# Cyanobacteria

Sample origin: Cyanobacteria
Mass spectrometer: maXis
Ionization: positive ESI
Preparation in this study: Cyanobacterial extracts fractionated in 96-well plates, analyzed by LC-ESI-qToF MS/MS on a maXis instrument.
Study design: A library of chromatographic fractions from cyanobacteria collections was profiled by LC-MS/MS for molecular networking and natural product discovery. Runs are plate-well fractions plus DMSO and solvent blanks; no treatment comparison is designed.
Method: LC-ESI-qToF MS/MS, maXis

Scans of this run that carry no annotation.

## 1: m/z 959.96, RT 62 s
635.03/5.4  696.67/4.6  708.36/4.7  745.78/4.2
786.62/4.3  801.65/5.2  808.29/4.9  820.71/4.0
828.61/4.5  835.68/4.1  859.11/4.6  910.62/3.9
957.98/8.5  959.96/100.0

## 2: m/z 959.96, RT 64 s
151.84/7.2  363.35/6.8  473.60/4.7  602.33/5.0
801.65/5.0  826.54/6.0  845.57/4.6  886.98/7.8
887.94/4.7  907.54/4.9  958.00/3.3  959.97/100.0

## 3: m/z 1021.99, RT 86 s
558.50/11.3  668.85/9.7  694.15/9.9  700.89/9.0
763.98/9.0  788.82/9.5  841.05/10.4  860.94/9.7
943.99/100.0  945.00/31.2  945.53/9.5  946.00/12.5
966.13/9.7  988.76/9.2

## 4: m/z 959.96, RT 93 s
285.59/4.6  434.92/7.5  469.95/6.1  504.01/7.4
679.19/6.6  712.70/4.6  800.44/5.2  815.35/4.3
823.68/5.3  889.67/4.4  941.00/5.1  952.23/4.4
958.00/6.2  959.96/100.0

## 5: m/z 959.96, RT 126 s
132.99/6.0  179.96/4.6  392.37/5.3  442.34/5.3
449.88/4.6  639.78/4.6  687.85/5.0  706.74/6.2
767.78/6.3  812.14/5.6  852.32/5.3  854.45/4.7
957.98/5.0  959.96/100.0

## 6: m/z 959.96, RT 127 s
417.40/5.7  451.89/4.6  468.44/5.0  550.85/4.5
657.06/6.4  864.37/5.3  888.96/5.7  957.97/3.2
958.35/4.8  959.97/100.0  960.06/13.8

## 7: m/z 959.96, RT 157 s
417.15/5.6  465.46/5.7  584.71/6.4  676.64/5.7
720.64/6.0  754.72/6.0  828.67/5.9  849.63/7.1
880.27/6.2  914.20/6.0  940.97/6.0  941.51/6.4
957.97/9.4  959.96/100.0

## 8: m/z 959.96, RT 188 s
226.95/3.9  302.18/5.5  307.19/3.9  311.92/3.9
488.30/4.2  720.52/3.9  777.17/4.3  803.70/4.0
835.19/4.3  852.75/5.0  867.21/4.7  868.19/3.9
882.13/4.3  959.97/100.0

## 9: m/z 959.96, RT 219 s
228.95/4.4  266.94/5.9  288.93/4.7  302.13/4.2
409.77/4.2  718.26/5.8  798.08/4.3  803.77/5.2
824.80/4.4  847.18/5.6  883.67/4.2  914.13/4.8
959.97/100.0  960.09/6.6

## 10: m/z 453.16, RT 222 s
226.95/7.1  255.90/8.7  285.01/6.5  286.43/5.9
294.92/5.9  319.90/10.9  323.23/6.5  333.08/5.7
357.65/7.0  359.25/12.1  368.22/6.8  431.04/6.5
435.23/7.3  453.17/100.0

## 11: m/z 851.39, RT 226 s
123.94/3.9  236.93/3.3  237.11/3.5  420.92/4.3
425.00/3.4  437.19/100.0  438.20/27.4  439.21/11.0
440.20/5.3  453.18/3.7  543.82/3.6  689.78/3.4
725.08/3.6  807.99/8.1

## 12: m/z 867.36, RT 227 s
204.29/2.0  298.34/2.0  394.28/2.4  437.20/3.5
453.17/100.0  454.17/30.9  455.17/15.0  456.17/7.0

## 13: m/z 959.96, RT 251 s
61.59/4.9  107.97/3.4  556.85/3.4  581.14/3.8
698.96/3.4  774.79/3.4  798.27/3.8  824.31/3.4
836.28/3.7  837.71/3.5  868.82/3.4  957.99/5.0
959.59/3.4  959.97/100.0

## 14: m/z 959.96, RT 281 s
135.06/4.5  153.09/5.5  248.86/4.3  288.92/4.7
363.25/4.8  642.86/5.0  860.33/4.4  870.81/4.3
873.21/5.0  881.21/4.8  890.68/5.0  892.78/4.7
959.97/100.0  960.29/4.5

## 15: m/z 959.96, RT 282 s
358.14/4.0  618.76/4.2  777.55/4.9  801.17/4.6
804.05/4.6  826.26/4.4  838.20/4.4  884.15/4.1
906.79/4.6  915.58/4.1  926.95/4.6  959.74/4.5
959.97/100.0  960.07/4.2

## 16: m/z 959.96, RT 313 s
133.98/4.2  257.97/4.2  559.35/3.8  634.95/4.2
637.66/4.2  657.70/5.3  728.66/4.1  830.66/4.0
868.22/6.1  888.74/4.1  895.75/4.1  957.98/3.8
958.21/4.1  959.97/100.0

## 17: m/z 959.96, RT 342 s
254.16/4.0  329.47/3.6  430.91/5.6  602.77/3.6
778.78/3.7  832.24/3.6  835.81/4.2  849.75/4.0
884.98/3.7  893.77/3.9  912.85/3.6  941.50/4.4
944.20/4.1  959.96/100.0

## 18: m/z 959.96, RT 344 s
94.37/5.5  226.95/6.6  331.27/3.8  406.42/5.8
549.03/3.6  827.74/3.6  840.71/3.7  883.35/4.0
901.25/3.6  911.26/4.9  922.26/3.9  925.35/3.6
931.89/4.4  959.96/100.0

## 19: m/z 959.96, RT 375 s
158.96/6.3  216.93/4.9  226.95/8.1  243.94/4.7
269.96/4.6  430.90/5.2  622.85/4.4  781.88/4.3
831.76/4.3  854.57/5.4  907.39/5.2  958.04/4.1
959.86/4.4  959.97/100.0

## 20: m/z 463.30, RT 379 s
134.09/8.6  208.14/9.2  219.09/13.7  246.99/9.9
272.95/8.1  331.22/9.7  355.19/8.5  383.15/12.0
386.93/8.3  419.18/8.8  440.50/8.3  440.95/9.7
461.25/8.5  463.30/100.0

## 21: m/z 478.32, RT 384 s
188.10/7.5  197.05/6.8  203.00/7.5  211.02/6.5
239.26/6.3  329.19/7.3  434.26/10.1  435.26/12.2
437.52/6.6  470.65/7.1  475.34/8.8  476.34/6.5
476.79/7.9  478.32/100.0

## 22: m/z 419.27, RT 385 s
88.44/7.2  170.26/6.4  183.21/6.2  252.23/7.2
263.30/6.2  326.98/6.2  345.92/7.2  348.89/7.1
365.40/6.1  402.24/6.2  417.27/6.8  419.04/6.2
419.18/32.4  419.28/100.0

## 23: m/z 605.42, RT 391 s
216.93/8.1  226.95/10.5  277.18/7.9  330.91/9.3
392.87/8.5  440.02/11.5  442.20/10.3  487.83/9.9
515.40/8.1  521.30/11.7  558.81/12.1  563.98/11.9
575.13/10.1  605.42/100.0

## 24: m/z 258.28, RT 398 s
103.07/7.3  114.87/7.2  123.12/9.2  127.24/8.1
147.00/8.1  173.58/7.7  186.00/9.0  188.98/7.2
214.14/7.3  220.18/7.7  240.27/11.2  242.66/8.9
256.30/12.7  258.28/100.0

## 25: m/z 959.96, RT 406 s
226.95/7.0  281.91/3.9  467.54/4.1  515.12/3.5
797.46/3.2  835.87/5.0  836.21/3.4  841.72/3.7
845.90/3.6  860.24/4.7  877.17/4.7  907.00/3.3
941.32/4.5  959.97/100.0

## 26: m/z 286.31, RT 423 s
98.27/2.8  99.58/3.5  141.94/4.0  148.29/3.2
220.80/2.9  220.93/6.9  245.32/2.9  254.68/3.5
268.30/3.5  272.58/3.4  279.37/3.5  281.04/2.8
284.33/20.2  286.31/100.0

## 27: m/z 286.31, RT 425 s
81.04/3.5  95.95/3.7  126.80/4.0  184.02/3.7
199.12/4.8  200.18/4.0  204.90/3.6  220.93/4.9
243.23/4.0  284.29/9.0  284.33/17.7  285.92/4.4
286.31/100.0  286.43/4.2

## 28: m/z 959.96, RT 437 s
226.95/7.4  347.19/3.9  466.87/4.0  607.15/5.2
794.89/4.6  835.31/4.1  842.82/4.2  868.42/4.8
875.83/3.9  888.33/3.9  894.73/3.9  895.21/4.0
925.99/3.8  959.97/100.0

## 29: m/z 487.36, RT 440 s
204.11/9.3  210.11/9.3  226.95/13.7  288.92/13.5
321.99/9.7  368.21/8.5  410.61/9.7  418.86/9.9
425.19/10.3  442.19/8.5  442.22/9.3  479.32/8.7
479.87/9.7  487.36/100.0

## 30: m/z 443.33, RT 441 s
100.00/8.9  142.05/8.5  226.96/10.7  287.15/10.9
327.51/11.7  330.58/8.9  372.88/8.3  381.03/8.7
392.30/10.5  423.01/8.7  435.83/8.5  441.08/9.3
441.75/8.3  443.33/100.0

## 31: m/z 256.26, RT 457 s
78.43/4.1  105.07/4.4  152.12/4.8  155.96/4.7
198.94/5.0  223.06/4.4  224.43/4.8  226.22/4.3
237.23/5.4  240.07/4.9  240.27/6.1  256.18/4.4
256.26/100.0  256.30/4.3

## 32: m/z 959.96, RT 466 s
187.15/11.0  220.94/8.4  234.73/10.6  273.88/8.2
415.07/10.0  477.79/9.6  576.83/8.4  690.83/8.2
839.83/9.0  894.43/9.0  945.02/8.6  957.98/9.6
959.97/100.0  960.11/13.1

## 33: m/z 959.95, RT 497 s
137.43/8.8  226.95/25.0  437.12/7.6  636.84/7.6
719.19/6.9  741.52/7.3  846.73/8.1  874.16/7.3
884.17/7.3  888.25/7.6  899.20/9.0  932.68/8.1
934.84/9.5  959.96/100.0

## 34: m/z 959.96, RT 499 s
226.95/18.0  282.98/6.7  288.93/6.4  336.92/8.3
342.96/7.8  414.87/6.6  422.89/7.5  487.91/7.2
569.24/7.5  628.74/8.6  760.81/8.9  873.69/6.6
937.51/6.4  959.97/100.0

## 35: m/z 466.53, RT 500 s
158.07/8.9  183.21/6.9  244.97/6.5  262.92/6.4
265.97/5.9  330.91/6.8  331.01/7.1  414.31/6.4
414.86/6.6  430.76/8.4  464.27/6.8  464.47/8.0
466.53/100.0  466.60/8.1

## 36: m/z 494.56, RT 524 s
140.08/10.1  220.93/19.9  226.95/18.1  283.19/9.0
288.92/28.4  357.14/11.1  362.93/13.1  381.38/7.5
393.18/7.2  411.09/7.2  415.59/7.5  430.91/9.8
489.20/10.1  494.56/100.0

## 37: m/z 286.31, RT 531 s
98.10/3.6  102.06/4.3  111.12/3.2  131.08/3.5
145.10/3.2  175.64/4.6  220.94/9.3  224.52/3.7
233.55/4.3  268.29/3.3  284.29/100.0  284.40/4.3
286.01/4.1  286.31/85.4

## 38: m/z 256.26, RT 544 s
100.93/1.8  108.53/1.9  111.38/1.9  113.09/1.9
119.98/2.4  130.38/1.8  142.65/1.8  149.13/3.4
220.18/2.0  232.96/2.5  233.90/1.9  238.25/1.9
245.45/1.8  256.26/100.0

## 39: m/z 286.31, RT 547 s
82.29/6.2  98.96/4.1  119.09/4.8  150.14/4.2
177.01/4.2  199.00/4.6  220.93/9.3  242.23/4.3
244.97/5.0  260.78/5.2  268.31/4.2  284.29/25.3
286.03/4.7  286.31/100.0

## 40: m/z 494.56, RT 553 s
147.19/6.5  166.09/6.2  226.95/22.0  288.92/21.3
289.93/5.6  323.18/6.4  356.90/7.7  362.93/12.6
368.70/6.1  385.18/6.2  425.83/5.9  492.54/7.8
494.56/100.0  494.63/9.0

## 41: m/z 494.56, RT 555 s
77.78/2.7  158.96/3.9  168.43/3.1  195.76/2.6
226.95/4.9  270.32/3.3  288.92/12.8  289.13/2.3
299.09/2.4  352.33/2.3  385.24/3.6  492.64/2.3
494.56/100.0  494.63/5.4

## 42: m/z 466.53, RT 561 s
193.89/5.4  242.28/9.7  327.93/5.9  334.81/6.5
353.89/7.9  381.29/6.0  392.72/6.3  408.38/7.7
451.07/6.3  463.79/5.6  464.38/5.4  466.43/6.5
466.54/100.0  466.82/8.5

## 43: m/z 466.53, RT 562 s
165.05/6.9  184.88/6.5  212.89/9.6  254.70/6.5
273.15/7.0  281.97/7.4  284.80/6.9  327.80/7.7
347.19/7.2  405.19/6.9  408.77/8.4  464.29/7.2
466.32/15.0  466.53/100.0

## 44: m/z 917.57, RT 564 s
127.13/20.7  158.96/22.4  226.95/29.7  280.13/20.3
425.89/17.9  456.48/21.9  486.23/17.9  552.29/33.3
565.24/24.4  579.26/55.3  639.27/73.6  789.98/50.0
799.54/21.9  917.57/100.0

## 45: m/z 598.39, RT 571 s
123.25/7.2  135.42/5.9  226.95/25.8  349.90/6.1
402.81/6.8  505.34/6.9  526.24/6.0  547.10/6.8
553.12/6.0  586.20/6.5  587.40/7.2  595.91/12.8
596.43/9.3  598.40/100.0

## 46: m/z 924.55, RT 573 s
151.94/2.8  418.22/2.8  453.94/3.0  537.23/7.8
538.23/7.1  540.23/3.0  596.85/2.5  613.24/3.3
645.25/5.0  677.97/8.6  789.99/5.7  922.01/100.0
923.01/31.4  924.55/5.8

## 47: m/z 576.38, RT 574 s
226.95/5.5  301.83/3.5  439.15/4.0  439.24/3.7
442.87/5.0  523.99/3.2  554.84/3.5  565.39/7.4
566.38/3.5  573.90/6.7  574.33/3.7  574.41/4.9
576.33/8.9  576.38/100.0

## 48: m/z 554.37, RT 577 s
210.12/7.9  352.90/5.0  428.25/4.2  429.29/4.4
481.27/4.6  488.32/4.6  495.13/4.2  510.63/4.2
524.37/4.4  536.53/4.3  544.38/4.8  551.05/4.5
552.40/5.6  554.37/100.0

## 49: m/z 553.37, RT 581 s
210.10/4.8  252.29/4.9  462.81/5.2  486.86/4.4
497.48/5.8  528.00/5.8  529.99/6.0  537.50/5.6
543.89/5.2  550.62/13.2  551.36/4.7  551.56/5.3
551.84/5.6  553.38/100.0

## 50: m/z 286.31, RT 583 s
90.98/5.3  97.07/5.8  101.06/5.8  108.02/5.3
167.15/6.2  173.49/7.9  209.19/5.5  220.94/7.5
229.22/5.3  265.25/5.3  268.31/8.4  284.29/10.3
286.31/100.0  286.37/5.9

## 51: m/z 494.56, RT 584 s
91.82/2.5  108.51/2.3  158.96/2.3  226.95/9.2
288.92/5.6  292.92/3.3  329.25/2.7  362.92/3.7
491.38/2.4  492.55/5.4  494.44/2.4  494.48/2.8
494.56/100.0  494.84/2.9

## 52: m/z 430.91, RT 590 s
59.89/9.0  91.98/9.3  158.96/36.2  196.10/7.8
226.95/100.0  227.96/12.6  320.86/8.1  362.93/10.3
365.14/8.0  365.27/8.5  368.07/8.5  428.23/9.9
429.32/11.1  431.25/10.3

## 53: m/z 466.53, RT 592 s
52.84/4.7  214.26/3.5  226.96/6.4  229.07/3.5
264.93/3.4  267.96/4.1  352.79/3.9  405.95/4.1
444.77/3.5  460.17/5.7  466.19/4.0  466.32/34.2
466.53/100.0  466.82/23.1

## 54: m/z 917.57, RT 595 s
226.95/36.9  537.23/31.2  552.27/22.1  565.24/14.8
566.25/15.0  579.26/62.3  580.26/45.4  606.25/14.8
607.25/17.7  608.27/16.0  639.28/91.1  640.28/28.2
858.56/20.7  917.58/100.0

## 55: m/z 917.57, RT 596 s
226.95/29.7  521.26/35.9  551.25/22.8  552.27/32.8
565.25/27.2  566.24/25.6  579.26/69.4  580.26/25.9
581.27/25.6  621.26/26.6  639.28/94.0  640.28/69.4
799.55/25.3  917.57/100.0

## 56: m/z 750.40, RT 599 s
226.95/11.0  242.93/12.8  362.93/8.8  447.91/8.5
495.57/9.5  693.34/9.1  695.33/7.5  709.38/100.0
709.46/12.5  710.38/44.1  711.38/40.3  712.38/17.8
713.38/7.2  750.49/10.6

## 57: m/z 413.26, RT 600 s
81.91/7.3  141.25/7.3  158.98/8.6  254.99/12.6
288.93/9.3  296.88/9.3  301.14/18.9  310.97/7.3
359.47/9.5  371.17/21.7  409.31/7.8  410.47/11.4
411.47/9.8  413.27/100.0

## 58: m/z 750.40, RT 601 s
123.12/9.2  213.14/9.0  226.95/9.4  277.18/9.0
393.30/9.6  413.26/14.9  414.27/14.1  430.92/10.7
577.51/21.6  693.34/9.2  709.38/100.0  710.38/46.5
711.38/34.0  750.53/12.8

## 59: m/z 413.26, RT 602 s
109.10/23.8  110.11/7.2  127.11/6.3  136.93/5.5
194.03/6.2  235.13/6.3  267.27/7.1  275.17/6.5
301.14/9.5  363.05/5.6  410.47/21.6  411.32/6.4
411.48/18.0  413.27/100.0

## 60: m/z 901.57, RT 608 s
226.95/39.3  362.93/13.8  430.91/17.0  531.24/24.3
559.23/19.3  563.27/28.8  564.27/13.5  566.88/25.4
591.26/64.5  592.25/22.4  623.29/21.5  634.88/18.1
702.86/16.4  901.58/100.0

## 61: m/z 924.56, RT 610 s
226.95/6.5  362.92/6.4  537.22/14.1  538.23/9.3
539.21/8.9  581.21/6.8  613.23/19.5  614.25/5.7
645.27/16.7  677.98/7.4  789.99/14.1  922.01/100.0
923.01/34.2  924.57/16.7

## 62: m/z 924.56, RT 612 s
226.95/5.8  362.93/4.0  537.22/16.1  538.23/4.9
545.96/2.8  613.24/4.9  614.24/3.3  645.27/6.4
646.28/3.0  677.97/3.1  789.99/2.7  922.01/100.0
923.02/21.3  924.57/15.8

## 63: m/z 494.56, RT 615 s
90.98/2.4  178.12/2.4  226.95/22.5  242.28/2.4
248.05/2.7  264.87/2.9  289.90/2.6  352.79/2.5
362.93/5.7  422.39/2.4  460.28/2.8  492.55/5.1
493.00/2.9  494.56/100.0

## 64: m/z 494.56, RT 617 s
53.43/3.0  158.96/2.7  212.17/3.4  226.95/30.0
288.92/3.0  300.87/2.8  362.93/5.4  378.85/2.8
430.91/3.9  451.27/2.5  492.55/6.0  494.40/2.8
494.44/2.5  494.56/100.0

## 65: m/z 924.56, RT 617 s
226.95/7.1  537.23/18.7  538.23/9.0  565.96/3.4
613.24/7.4  615.25/3.8  645.27/14.0  646.26/4.8
646.28/4.2  647.28/4.1  789.99/7.9  922.01/100.0
923.01/7.9  924.57/9.9

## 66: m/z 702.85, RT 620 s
98.19/8.5  158.96/26.8  226.95/83.4  242.93/8.2
362.93/34.7  400.81/7.9  430.87/9.7  430.91/100.0
431.91/12.4  498.90/26.3  499.91/12.3  566.89/30.8
634.88/9.1  698.99/13.6

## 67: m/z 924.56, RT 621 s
226.95/10.8  498.91/3.8  537.22/34.3  538.23/13.3
539.23/8.6  613.24/9.1  614.24/7.8  634.87/3.7
645.27/20.8  646.27/7.1  920.57/5.5  922.01/100.0
923.01/27.9  924.57/39.8

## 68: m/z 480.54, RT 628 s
140.08/3.9  158.97/3.9  194.78/3.8  226.95/4.5
239.18/4.6  242.29/3.8  275.08/4.0  364.32/4.7
412.19/4.5  441.31/5.1  443.31/4.4  478.28/4.0
480.55/100.0  480.63/7.6

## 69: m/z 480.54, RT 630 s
172.11/4.6  183.07/5.1  210.81/4.4  233.12/5.0
242.28/4.9  254.28/5.1  277.94/5.4  288.91/4.5
381.09/5.5  413.29/4.9  437.17/4.5  477.33/4.5
480.55/100.0  480.78/4.8

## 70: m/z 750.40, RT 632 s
88.02/11.6  158.96/13.0  333.07/9.5  430.91/9.4
521.23/8.3  577.53/8.1  611.94/11.0  653.33/16.1
693.34/9.1  709.38/100.0  710.38/56.6  711.38/50.9
712.38/22.4  750.39/8.6

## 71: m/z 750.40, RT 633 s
226.95/14.6  362.92/16.6  430.92/9.0  693.35/10.3
694.34/9.5  696.35/10.3  709.31/10.1  709.38/100.0
710.38/63.6  711.38/44.2  712.38/16.9  747.41/9.6
750.50/15.3  750.56/10.8

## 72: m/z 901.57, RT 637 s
226.95/31.1  363.93/13.1  430.91/14.5  531.24/28.6
563.26/24.1  564.27/12.4  591.26/31.7  592.26/15.0
623.28/31.7  624.29/21.0  634.87/27.8  702.87/11.4
770.85/13.2  901.58/100.0

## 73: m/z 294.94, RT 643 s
48.74/5.4  51.25/4.6  69.70/4.9  156.99/4.3
158.96/100.0  159.97/7.3  160.14/9.4  226.95/58.7
293.10/6.8  293.17/8.6  293.24/11.6  294.61/5.5
295.19/4.8  295.21/4.5

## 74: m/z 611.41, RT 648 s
158.96/21.5  226.95/28.1  269.98/13.4  320.87/19.3
362.92/20.4  472.90/19.9  496.82/14.2  576.38/14.4
607.41/14.2  609.41/15.5  609.53/16.6  611.42/100.0
611.58/13.6  611.65/13.9

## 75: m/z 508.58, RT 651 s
91.62/7.5  184.89/7.7  226.95/13.7  247.79/8.7
254.28/12.8  263.12/9.4  305.00/8.2  420.83/8.2
439.15/7.5  440.16/8.0  447.40/8.7  469.85/7.8
505.30/8.6  508.58/100.0

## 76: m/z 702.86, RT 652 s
158.96/11.9  174.02/5.9  226.95/100.0  268.94/5.9
294.94/11.8  362.93/52.6  363.93/6.7  430.91/92.1
431.92/6.8  463.00/5.8  498.90/16.9  566.89/27.2
634.87/7.8  700.97/5.7

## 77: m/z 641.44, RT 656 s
221.80/28.5  226.95/56.9  242.92/37.5  264.13/30.5
283.25/30.5  321.71/28.5  481.53/29.9  511.28/38.2
553.88/38.2  634.84/36.8  639.34/31.9  639.41/44.5
641.37/32.6  641.45/100.0

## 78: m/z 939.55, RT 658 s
226.95/82.8  362.93/21.9  430.91/20.9  514.23/44.4
515.24/27.4  551.27/19.8  570.22/20.0  629.24/100.0
630.24/30.1  634.87/20.5  661.26/34.6  662.27/22.1
937.59/21.5  939.56/97.3

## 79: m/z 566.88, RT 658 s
51.00/6.9  83.47/6.1  128.70/6.1  158.96/24.0
226.95/100.0  260.03/6.1  294.94/38.0  362.93/66.2
363.94/14.6  430.91/62.9  431.92/10.0  530.29/6.4
564.61/7.8  566.61/14.0

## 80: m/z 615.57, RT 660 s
158.96/10.6  181.13/4.4  226.95/6.5  241.17/5.2
340.40/5.4  352.91/5.2  376.64/4.6  430.92/5.9
569.77/4.7  612.43/8.0  612.93/4.4  613.35/5.1
615.58/100.0  615.72/4.4

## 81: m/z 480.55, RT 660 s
116.05/8.1  144.94/9.0  216.93/8.3  226.95/11.1
228.28/10.4  242.28/10.4  275.93/11.3  437.00/8.5
477.36/11.3  478.56/8.1  480.55/100.0

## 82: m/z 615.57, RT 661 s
46.11/4.5  158.96/4.4  226.95/22.3  311.92/6.6
326.90/4.5  362.92/10.6  386.81/4.4  402.29/4.6
430.91/5.6  582.90/4.5  611.92/8.3  612.42/15.7
613.34/10.1  615.58/100.0

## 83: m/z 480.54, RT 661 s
174.94/7.3  230.92/8.5  242.25/9.2  254.29/10.0
371.16/12.6  383.23/8.6  416.91/7.4  436.50/7.4
441.30/11.9  478.22/8.3  478.32/7.4  478.78/9.5
480.55/100.0  480.72/8.5

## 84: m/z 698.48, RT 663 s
129.25/9.0  158.96/30.6  225.11/9.2  226.81/9.0
226.95/100.0  362.92/44.0  363.93/10.0  375.44/9.4
430.91/62.1  440.25/10.2  482.99/10.2  498.89/21.7
566.89/25.8  669.47/19.8

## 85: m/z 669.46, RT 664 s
158.96/3.0  226.95/13.5  242.92/2.6  311.29/2.8
362.93/17.2  430.91/8.2  498.90/3.8  566.89/4.3
666.61/2.5  666.99/2.3  667.53/2.7  669.16/2.7
669.46/100.0  669.59/3.3

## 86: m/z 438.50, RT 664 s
200.31/4.6  214.25/6.7  241.10/4.8  242.27/5.8
256.90/4.0  338.38/3.8  357.14/4.7  362.37/5.0
371.16/7.1  372.19/4.1  436.16/5.8  438.26/4.0
438.29/6.8  438.50/100.0

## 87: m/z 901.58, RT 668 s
226.95/43.9  294.94/14.2  362.93/20.2  430.91/13.7
498.90/17.7  563.27/24.2  591.26/58.3  592.27/22.4
623.29/32.9  624.28/22.6  634.87/24.1  702.86/26.3
770.86/27.5  901.58/100.0

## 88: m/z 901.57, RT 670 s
226.95/62.3  362.92/24.2  430.92/22.1  532.24/11.5
559.23/12.5  563.26/39.4  591.26/36.6  592.27/27.2
623.29/38.9  624.28/17.6  634.87/33.3  702.87/16.0
770.85/14.4  901.58/100.0

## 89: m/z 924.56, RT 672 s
226.95/22.3  537.22/100.0  538.23/61.4  581.26/13.1
613.24/64.7  614.25/25.6  645.27/77.2  646.27/52.8
789.99/17.5  920.57/18.0  921.58/13.5  922.01/89.5
923.01/24.9  924.56/83.7

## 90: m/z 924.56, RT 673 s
226.95/27.0  537.22/84.8  538.23/48.4  581.20/18.1
613.24/46.2  614.25/29.4  641.28/14.1  645.27/81.4
646.27/46.6  647.28/24.0  920.59/20.7  922.01/100.0
923.01/42.1  924.57/87.5

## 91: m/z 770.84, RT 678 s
158.97/17.4  226.95/100.0  227.95/12.4  301.21/12.2
362.92/31.1  427.22/10.1  430.91/56.5  431.92/10.4
498.90/25.4  499.90/15.7  566.89/20.8  634.88/22.7
701.82/12.1  770.86/13.0
